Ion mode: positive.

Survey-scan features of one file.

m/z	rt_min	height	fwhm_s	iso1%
195.992	17.83	2.4e1	6	-
165.984	17.84	7.2e1	6	-
126.966	17.84	6.5e1	7	-
183.959	17.84	3.8e1	5	-
187.958	17.84	2.7e1	5	-
204.969	17.84	1.4e1	5	-
122.960	17.84	1.2e1	6	-
169.976	17.85	7.0e1	12	-
163.990	17.86	3.1e1	8	-
109.020	17.86	2.2e1	5	-
328.881	17.87	3.3e1	3	-
254.912	17.88	5.8e1	4	-
592.639	17.88	2.8e1	4	-
434.710	17.88	2.5e1	5	-
152.997	17.88	2.3e1	4	-
127.967	17.88	2.2e1	7	-
293.851	17.89	6.0e1	5	-
291.862	17.89	2.2e1	6	-
156.966	17.90	4.9e1	6	-
201.978	17.91	5.3e1	3	-
157.996	17.91	2.1e1	4	-
273.891	17.91	2.0e1	3	-
112.957	17.92	6.7e1	13	-
287.887	17.93	7.5e1	4	-
156.969	17.93	4.9e1	12	-
148.962	17.93	1.2e1	4	-
246.867	17.94	5.7e1	5	-
110.519	17.94	4.9e1	13	-
117.935	17.94	2.8e1	10	-
127.455	17.94	2.4e1	9	-
174.957	17.94	2.1e1	3	-
153.001	17.94	1.7e1	7	-
310.840	17.94	4.4e1	3	-
414.741	17.95	6.4e1	9	-
386.824	17.95	4.9e1	2	-
144.982	17.95	4.4e1	5	-
103.955	17.95	1.6e1	7	-
472.765	17.95	1.4e1	3	-
211.934	17.95	1.4e1	4	-
125.471	17.96	2.7e1	3	-
136.462	17.96	1.8e1	8	-
206.427	17.96	1.6e1	3	-
310.850	17.97	6.6e1	3	-
210.922	17.97	6.2e1	8	-
418.776	17.97	1.6e1	5	-
185.962	17.98	6.0e1	9	-
304.880	17.98	2.7e1	4	-
145.985	17.98	1.7e1	9	-
307.847	17.98	1.6e1	4	-
249.386	17.99	2.6e1	5	-
531.762	17.99	2.4e1	4	-
109.017	17.99	2.1e1	6	-
260.866	17.99	2.0e1	3	-
230.897	17.99	1.7e1	4	-
187.961	17.99	1.6e1	4	-
186.419	17.99	1.3e1	4	-
351.872	17.99	2.4e1	6	-
134.476	17.99	2.2e1	11	-
652.640	17.99	2.2e1	4	-
165.446	18.00	6.1e1	14	-
607.658	18.00	2.6e1	7	-
185.913	18.00	2.2e1	6	-
151.951	18.00	2.0e1	4	-
208.933	18.00	1.1e1	8	-
410.767	18.01	3.3e1	7	-
103.959	18.01	1.5e1	8	-
581.663	18.01	1.3e1	3	-
180.983	18.01	1.2e1	6	-
338.842	18.02	6.4e1	10	-
305.862	18.02	5.9e1	7	-
386.835	18.03	5.1e1	5	-
117.933	18.03	2.1e1	6	-
275.882	18.04	3.2e1	5	-
125.468	18.04	2.6e1	7	-
412.756	18.04	2.5e1	4	-
427.780	18.04	2.2e1	6	-
201.003	18.04	1.4e1	5	-
115.964	18.05	3.9e1	6	-
275.892	18.05	3.5e1	4	-
186.454	18.05	1.1e1	6	-
560.662	18.05	1.1e1	5	-
144.981	18.06	3.5e1	9	-
336.864	18.06	2.8e1	7	-
293.847	18.07	6.2e1	10	-
115.969	18.07	5.2e1	6	-
142.964	18.09	7.5e1	18	-
304.889	18.09	2.8e1	4	-
413.764	18.09	1.9e1	4	-
136.463	18.09	1.8e1	4	-
230.884	18.09	1.6e1	4	-
171.989	18.10	3.6e1	3	-
308.850	18.10	1.3e1	5	-
187.950	18.10	1.1e1	4	-
100.011	18.10	1.2e1	3	-
139.965	18.11	7.5e1	18	-
103.953	18.11	1.2e1	7	-
166.448	18.12	1.4e1	5	-
576.665	18.12	1.2e1	4	-
112.960	18.13	4.0e1	9	-
149.950	18.13	2.6e1	6	-
